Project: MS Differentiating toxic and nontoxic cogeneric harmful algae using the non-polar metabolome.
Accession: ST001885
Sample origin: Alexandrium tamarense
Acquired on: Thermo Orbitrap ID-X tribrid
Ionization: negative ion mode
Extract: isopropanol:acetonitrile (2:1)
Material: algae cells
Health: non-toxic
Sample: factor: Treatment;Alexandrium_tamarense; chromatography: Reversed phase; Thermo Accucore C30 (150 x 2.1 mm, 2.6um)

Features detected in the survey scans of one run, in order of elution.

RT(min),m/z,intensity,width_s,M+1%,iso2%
6.20,1110.557,1.6e5,4,-,-
6.20,1020.788,1.6e5,6,-,-
6.20,1111.497,1.5e5,7,87,-
6.20,1003.465,1.3e5,6,-,-
6.20,1010.561,1.2e5,5,-,-
6.20,1021.804,1.1e5,5,-,-
6.20,1850.893,1.1e5,6,-,-
6.20,1226.578,9.9e4,8,-,-
6.20,864.473,8.0e4,6,-,-
6.21,173.436,3.1e5,8,-,-
6.21,1085.536,1.8e5,4,95,-
6.21,1066.578,1.4e5,6,-,-
6.21,1259.749,1.2e5,8,-,-
6.21,1070.534,7.5e4,7,-,-
6.22,1004.543,3.2e5,7,-,-
6.22,1055.561,2.3e5,4,66,-
6.22,1418.748,1.4e5,4,91,-
6.22,1257.581,7.8e4,6,-,-
6.23,1028.560,2.6e5,7,91,-
6.23,1097.731,2.2e5,5,80,-
6.23,933.683,1.7e5,6,87,-
6.23,1161.562,1.7e5,8,76,-
6.23,1099.552,1.6e5,6,-,-
6.23,1147.547,3.5e5,8,92,46
6.23,1083.564,2.5e5,8,-,-
6.23,200.859,1.8e5,7,-,-
6.23,1069.531,1.4e5,8,-,-
6.23,1225.575,1.4e5,7,-,-
6.23,928.553,1.3e5,3,-,-
6.23,1239.590,1.3e5,4,-,-
6.23,1108.588,1.2e5,8,88,-
6.23,1143.540,1.2e5,5,80,-
6.24,1123.554,2.2e5,4,84,-
6.24,1260.752,1.4e5,7,-,-
6.24,1143.571,1.3e5,9,100,-
6.24,927.550,1.1e5,6,-,-
6.24,1266.674,1.1e5,9,-,-
6.24,1045.604,8.4e4,4,-,-
6.24,1566.968,8.2e4,13,-,-
6.24,1112.568,7.9e4,3,-,-
6.25,1266.793,4.6e5,4,58,30
6.25,1848.083,3.9e5,3,152,-
6.25,949.495,2.8e5,4,70,-
6.25,1902.092,1.2e5,3,94,-
6.25,1215.534,1.0e5,2,69,-
6.25,1321.330,9.8e4,4,-,-
6.26,1322.750,1.1e5,4,-,-
6.26,996.488,1.0e5,3,-,-
6.27,1047.682,2.8e5,5,78,23
6.27,1322.330,1.4e5,4,100,77
6.27,683.032,8.0e4,6,-,-
6.28,452.998,8.7e4,8,-,-
6.28,401.005,8.4e4,3,-,-
6.28,561.036,7.6e4,8,-,-
6.29,996.677,3.2e5,4,61,-
6.29,1954.062,2.5e5,8,157,-
6.29,692.340,1.1e5,4,-,-
6.29,383.014,8.4e4,4,-,-
6.29,1970.058,8.1e4,6,159,-
6.30,1064.664,9.9e4,3,-,-
6.31,1825.003,8.2e4,4,108,-
6.32,1117.463,2.7e5,3,86,45
6.32,977.462,2.2e5,4,82,56
6.32,368.999,1.0e5,8,-,-
6.32,268.986,8.1e4,9,-,-
6.33,1929.983,4.0e5,3,127,-
6.33,1945.976,2.6e5,3,155,-
6.33,992.488,1.6e5,6,51,-
6.33,1025.467,1.5e5,4,62,38
6.33,1962.976,1.0e5,2,119,100
6.34,1123.466,1.1e5,4,61,-
6.34,827.514,1.1e5,4,83,-
6.35,757.543,2.9e5,5,38,-
6.35,405.071,8.4e4,6,-,-
6.35,579.026,8.1e4,12,-,-
6.35,515.015,7.6e4,8,-,-
6.35,825.531,2.3e5,4,38,-
6.35,1381.863,1.5e5,4,-,-
6.35,387.026,1.3e5,32,-,-
6.35,531.027,8.2e4,11,-,-
6.35,756.547,7.8e4,4,-,-
6.35,543.047,7.7e4,6,-,-
6.36,1123.714,2.7e5,5,86,28
6.36,1481.895,1.6e5,4,87,61
6.36,241.011,9.2e4,9,-,-
6.36,273.017,7.8e4,7,-,-
6.37,401.005,7.8e4,8,-,-
6.38,1215.734,1.9e5,3,46,-
6.39,1348.766,2.3e5,4,80,41
6.39,1143.572,1.4e5,5,85,-
6.39,1032.442,9.6e4,4,84,-
6.39,1030.610,9.4e4,3,-,-
6.39,1370.747,7.6e4,3,-,-
6.40,1147.546,3.0e5,6,93,-
6.40,1260.752,1.7e5,4,34,-
6.40,1071.715,1.6e5,4,86,-
6.40,1094.573,9.8e4,3,-,-
6.40,1002.476,8.8e4,5,-,-
6.40,1031.438,8.8e4,7,-,-
6.40,1070.534,8.2e4,4,-,-
6.41,1028.560,4.0e5,4,96,33
6.41,173.435,2.4e5,3,-,-
6.41,1266.674,1.2e5,4,-,-
6.41,1024.547,1.0e5,3,-,-
6.41,1225.575,9.1e4,4,-,-
6.41,1020.788,8.6e4,6,-,-
6.41,1099.551,8.5e4,4,-,-
6.41,1111.497,8.4e4,3,88,-
6.41,1017.773,8.0e4,7,93,-
6.42,1123.554,2.5e5,4,77,-
6.42,1114.816,1.9e5,3,31,-
6.42,1111.566,1.4e5,5,68,-
6.42,1085.535,1.3e5,6,97,-
6.42,284.997,9.2e4,15,-,-
6.42,485.005,8.4e4,25,-,-
6.42,1207.584,8.4e4,4,114,-
6.42,298.996,8.2e4,11,-,-
6.43,1316.809,2.8e5,4,89,30
6.43,1259.749,1.7e5,5,-,-
6.43,815.626,1.6e5,5,-,-
6.43,1108.588,1.3e5,4,64,45
6.43,1066.578,1.3e5,4,78,-
6.43,1161.561,1.2e5,4,108,-
6.43,833.652,9.8e4,4,-,-
6.43,1025.585,8.9e4,7,98,-
6.43,401.005,8.6e4,18,-,-
6.43,1095.575,8.5e4,3,-,-
6.43,1149.549,8.1e4,7,70,-
6.43,517.011,7.9e4,10,-,-
6.43,613.029,7.6e4,16,-,-
6.44,1361.963,2.1e5,3,110,58
6.44,1952.141,1.0e5,3,118,102
6.44,1055.561,1.0e5,6,-,-
6.44,1215.534,8.5e4,6,53,-
6.44,1141.686,7.8e4,7,109,-
6.44,1010.559,7.5e4,6,-,-
6.45,771.490,1.9e5,2,-,-
6.45,173.436,1.8e5,6,-,-
6.45,159.975,1.5e5,7,-,-
6.45,1579.085,1.4e5,2,149,98
6.45,1069.530,1.1e5,6,-,-
6.45,1049.715,1.0e5,7,-,-
6.46,724.503,3.6e5,3,-,-
6.46,705.510,9.4e4,4,-,-
6.46,1413.900,9.4e4,4,-,-
6.46,319.001,9.1e4,7,-,-
6.47,1307.847,3.5e5,4,73,35
6.47,1407.879,3.1e5,4,96,53
6.47,719.532,2.8e5,4,38,-
6.47,1210.006,2.5e5,3,93,-
6.47,1044.600,1.8e5,3,85,-
6.47,1081.805,1.2e5,3,-,-
6.47,479.034,8.2e4,14,-,-
6.47,305.003,7.6e4,16,-,-
6.47,927.469,2.8e5,3,64,36
6.47,1169.919,2.0e5,3,83,42
6.47,975.682,1.5e5,3,-,-
6.47,1117.805,1.3e5,4,54,-
6.47,1041.581,1.2e5,2,-,-
6.47,1115.703,1.2e5,4,65,-
6.47,1242.793,1.0e5,3,106,-
6.47,529.031,8.9e4,16,-,-
6.47,413.005,8.1e4,28,-,-
6.48,1236.021,2.6e5,3,76,41
6.48,1001.506,2.0e5,5,87,46
6.48,719.583,1.8e5,3,-,-
6.48,174.956,1.5e5,11,-,-
6.48,990.604,1.3e5,4,-,-
6.48,750.519,1.2e5,3,-,-
6.48,316.948,1.0e5,4,-,-
6.49,1028.605,3.5e5,4,94,29
6.49,667.509,3.3e5,3,31,-
6.49,248.961,3.2e5,4,-,-
6.49,543.504,2.8e5,3,44,-
6.49,830.621,2.0e5,4,78,-
6.49,944.614,1.8e5,4,87,-
6.49,1262.037,1.4e5,3,75,-
6.49,925.693,1.1e5,7,81,-
6.49,593.082,1.1e5,4,-,-
6.49,747.608,1.0e5,3,-,-
6.49,743.677,1.0e5,3,-,-
6.49,337.029,9.7e4,18,-,-
6.49,433.012,9.5e4,22,-,-
6.49,320.998,9.3e4,17,-,-
6.49,383.014,8.7e4,7,-,-
6.49,545.043,8.2e4,13,-,-
6.49,570.521,7.8e4,2,-,-
6.49,677.041,7.7e4,16,-,-
6.50,293.176,3.8e5,13,20,-
6.50,1062.065,3.7e5,3,83,30
6.50,809.575,2.6e5,4,56,-
6.50,345.104,2.5e5,12,-,-
6.50,977.640,1.9e5,3,40,-
6.50,765.568,1.4e5,3,39,-
6.50,226.995,1.2e5,9,-,-
6.50,1073.730,1.1e5,5,-,-
6.50,1381.862,1.0e5,3,82,-
6.50,305.023,9.1e4,29,-,-
6.50,397.889,8.2e4,6,-,-
6.50,405.071,7.8e4,14,-,-
6.50,300.098,7.6e4,13,-,-
6.51,621.518,3.0e5,4,32,-
6.51,875.677,2.5e5,3,46,-
6.51,1039.602,2.4e5,4,71,-
6.51,639.520,1.2e5,3,-,-
6.51,335.013,9.6e4,11,-,-
6.51,209.004,8.7e4,18,-,-
6.51,1088.081,8.5e4,2,-,-
6.52,877.608,3.5e5,4,60,-
6.52,1331.847,2.2e5,3,63,30
6.52,308.998,1.4e5,22,-,-
6.52,775.646,1.4e5,4,52,-
6.52,715.573,1.3e5,4,48,-
6.52,1481.894,1.1e5,3,108,54
6.52,273.017,1.0e5,8,-,-
6.52,180.989,9.3e4,16,-,-
6.52,596.562,8.4e4,3,-,-
6.52,523.002,7.8e4,17,-,-
6.53,373.010,1.8e5,34,-,-
6.53,1152.716,1.7e5,3,80,-
6.53,1006.713,1.6e5,4,65,-
6.53,355.019,1.5e5,14,-,-
6.53,955.545,9.4e4,4,87,-
6.53,709.543,8.3e4,2,-,-
6.53,1989.487,7.9e4,2,-,-
6.53,609.557,7.7e4,9,-,-
6.54,623.573,2.2e5,3,41,-
6.54,961.638,1.6e5,3,84,-
6.54,241.011,1.1e5,12,-,-
6.54,675.666,9.3e4,4,-,-
6.54,254.987,7.8e4,82,-,-
6.55,291.008,1.3e5,14,-,-
6.55,907.602,9.7e4,4,76,-
6.56,1268.808,1.6e5,4,98,-
6.56,876.380,1.1e5,4,59,-
6.56,673.526,9.8e4,2,-,-
6.56,351.008,9.1e4,9,-,-
6.56,1281.832,8.9e4,4,73,-
6.56,244.986,8.3e4,11,-,-
6.56,369.035,7.7e4,13,-,-
6.57,1125.729,4.0e5,4,75,33
6.57,1017.501,1.8e5,4,72,34
6.57,1131.820,1.2e5,4,72,-
6.57,1031.789,9.1e4,5,64,-
6.57,547.022,9.1e4,8,-,-
6.57,367.019,8.1e4,19,-,-
6.58,1358.747,1.5e5,4,82,-
6.58,1049.697,1.2e5,4,58,-
6.58,1233.706,1.0e5,4,75,-
6.58,218.989,8.4e4,25,-,-
6.58,269.002,8.1e4,43,-,-
6.59,431.016,8.0e4,5,-,-
6.59,693.036,7.9e4,13,-,-
6.61,1071.715,4.4e5,3,62,-
6.61,437.023,1.5e5,18,-,-
6.62,1240.920,1.7e5,4,77,-
6.62,159.975,1.6e5,3,-,-
6.62,368.999,1.2e5,6,-,-
6.62,242.987,1.0e5,32,-,-
6.62,1324.765,9.6e4,3,-,-
6.62,226.995,9.5e4,4,-,-
6.62,737.594,9.3e4,7,-,-
6.62,1026.700,8.9e4,3,-,-
6.62,955.581,8.4e4,3,68,-
6.62,295.001,8.1e4,13,-,-
6.63,1175.744,3.4e5,3,79,33
6.63,1023.715,2.1e5,3,-,-
6.63,1025.587,2.0e5,4,72,-
6.63,930.705,1.9e5,3,59,-
6.63,1039.602,1.9e5,4,-,-
6.63,1061.450,1.3e5,2,-,-
6.63,1063.449,1.1e5,3,-,-
6.63,1604.903,1.1e5,2,98,-
6.63,1085.644,9.7e4,2,-,-
6.63,1052.492,9.3e4,3,61,-
6.63,1155.736,9.1e4,2,109,-
6.63,194.989,8.1e4,17,-,-
6.63,697.048,7.5e4,26,-,-
6.64,983.540,3.2e5,2,65,-
6.64,1169.919,2.8e5,3,79,32
6.64,975.533,2.6e5,3,-,-
6.64,969.524,2.6e5,5,63,-
6.64,953.529,2.5e5,2,61,-
6.64,1451.903,1.8e5,3,65,-
6.64,170.833,1.5e5,3,-,-
6.64,811.464,1.1e5,4,-,-
6.64,1086.647,1.1e5,2,-,-
6.64,1197.526,1.0e5,2,96,-
6.64,172.830,1.0e5,3,-,-
6.64,515.016,9.4e4,17,-,-
6.65,1437.886,2.0e5,3,81,34
6.65,1202.652,2.0e5,3,91,50
6.65,1037.623,1.4e5,3,72,-
6.65,231.932,1.1e5,7,-,-
6.65,168.836,9.5e4,5,-,-
6.65,1294.909,9.3e4,3,71,-
6.65,713.557,8.9e4,3,-,-
6.65,1270.816,8.7e4,3,99,-
6.66,674.886,3.1e5,4,75,-
6.66,825.662,2.9e5,4,47,-
6.66,1281.832,1.7e5,3,44,-
6.66,1028.606,1.6e5,4,90,-
6.66,879.492,1.5e5,3,69,-
6.66,1719.974,1.0e5,3,-,-
6.66,1672.133,9.7e4,3,97,-
6.66,1232.842,8.3e4,3,-,-
6.66,999.694,7.9e4,6,-,-
6.66,399.009,7.8e4,9,-,-
6.66,212.911,7.7e4,6,-,-
6.67,1073.731,4.2e5,4,81,-
6.67,1079.714,4.1e5,3,44,-
6.67,197.808,3.3e5,3,-,-
6.67,449.007,8.6e4,12,-,-
6.68,844.595,1.7e5,5,55,-
6.68,199.805,1.6e5,3,-,-
6.68,1212.692,1.1e5,3,-,-
6.69,195.811,2.4e5,3,-,-
6.69,799.646,1.7e5,4,64,-
6.69,481.013,8.6e4,11,-,-
6.70,1469.367,3.6e5,3,118,-
6.70,975.682,2.7e5,3,55,22
6.70,1049.731,1.5e5,4,79,-
6.70,1039.747,9.0e4,4,-,-
6.71,1335.878,1.3e5,4,-,-
6.71,463.022,1.0e5,8,-,-
6.71,973.735,8.4e4,4,67,-
6.71,264.991,8.1e4,20,-,-
6.71,1987.434,2.7e5,3,127,85
6.71,950.723,9.5e4,4,-,-
6.72,640.588,8.2e4,2,-,-
6.72,897.691,7.7e4,4,-,-
6.73,1182.826,2.4e5,4,64,27
6.74,946.692,4.0e5,4,64,31
6.74,1936.431,1.3e5,3,130,73
6.74,1021.736,8.6e4,3,63,-
6.74,226.995,8.5e4,5,-,-
6.75,705.576,2.8e5,3,50,-
6.75,1030.540,1.3e5,3,-,-
6.75,1092.695,1.1e5,5,79,-
6.75,379.020,7.6e4,26,-,-
6.76,1045.532,4.4e5,3,74,42
6.76,1003.713,3.3e5,4,85,18
6.76,1045.804,2.7e5,4,76,28
6.76,903.636,2.1e5,3,71,-
6.76,856.689,2.0e5,4,79,-
6.76,1988.474,1.6e5,2,-,-
6.76,801.662,1.4e5,3,35,-
6.76,204.989,1.3e5,8,-,-
6.76,1029.537,1.1e5,3,-,-
6.76,513.036,7.6e4,21,-,-
6.77,720.371,1.7e5,3,-,-
6.77,844.595,1.2e5,2,-,-
6.78,1143.734,2.7e5,3,63,-
6.78,1101.762,2.1e5,3,77,42
6.79,1543.387,3.0e5,3,144,-
6.79,1227.809,2.1e5,3,71,34
6.79,1359.878,1.8e5,3,62,-
6.79,463.023,7.5e4,14,-,-
6.81,1059.820,3.3e5,4,74,24
6.82,959.739,1.3e5,3,-,-
6.82,944.742,8.0e4,2,-,-
6.83,1161.739,1.5e5,3,89,-
6.83,925.570,1.3e5,3,81,-
6.83,1261.737,9.8e4,4,114,-
6.83,173.435,9.7e4,15,-,-
6.83,955.740,7.8e4,4,-,-
6.83,803.677,2.4e5,3,46,-
6.83,1011.571,2.4e5,4,78,39
6.83,231.932,1.8e5,4,-,-
6.83,481.463,1.2e5,6,-,-
6.83,509.495,9.6e4,9,-,-
6.83,595.021,8.6e4,16,-,-
6.84,293.176,3.2e5,28,23,-
6.84,1020.608,1.9e5,3,68,-
6.84,1157.752,1.7e5,3,82,38
6.84,1056.773,1.2e5,2,62,-
6.84,977.710,1.2e5,6,50,-
6.84,1220.769,8.3e4,3,-,-
6.84,453.432,8.1e4,8,-,-
6.84,717.713,8.0e4,3,-,-
6.84,439.416,7.7e4,4,-,-
6.84,317.006,7.6e4,4,-,-
6.85,1093.718,2.4e5,3,79,-
6.85,467.448,1.2e5,5,-,-
6.85,1349.826,9.7e4,3,-,-
6.85,495.479,9.6e4,12,-,-
6.85,1119.734,8.5e4,3,-,-
6.85,431.016,8.3e4,7,-,-
6.85,349.012,7.8e4,5,-,-
6.86,607.578,4.3e5,4,35,-
6.86,1183.768,3.3e5,3,65,22
6.86,173.435,9.9e4,35,-,-
6.86,523.511,9.2e4,19,-,-
6.87,1617.405,2.3e5,3,153,-
6.87,917.652,1.9e5,3,54,-
6.87,521.138,7.5e4,31,-,-
6.88,1027.725,1.8e5,6,86,-
6.88,1129.761,1.2e5,3,78,-
6.88,1222.858,1.2e5,4,82,-
6.88,405.071,1.0e5,15,-,-
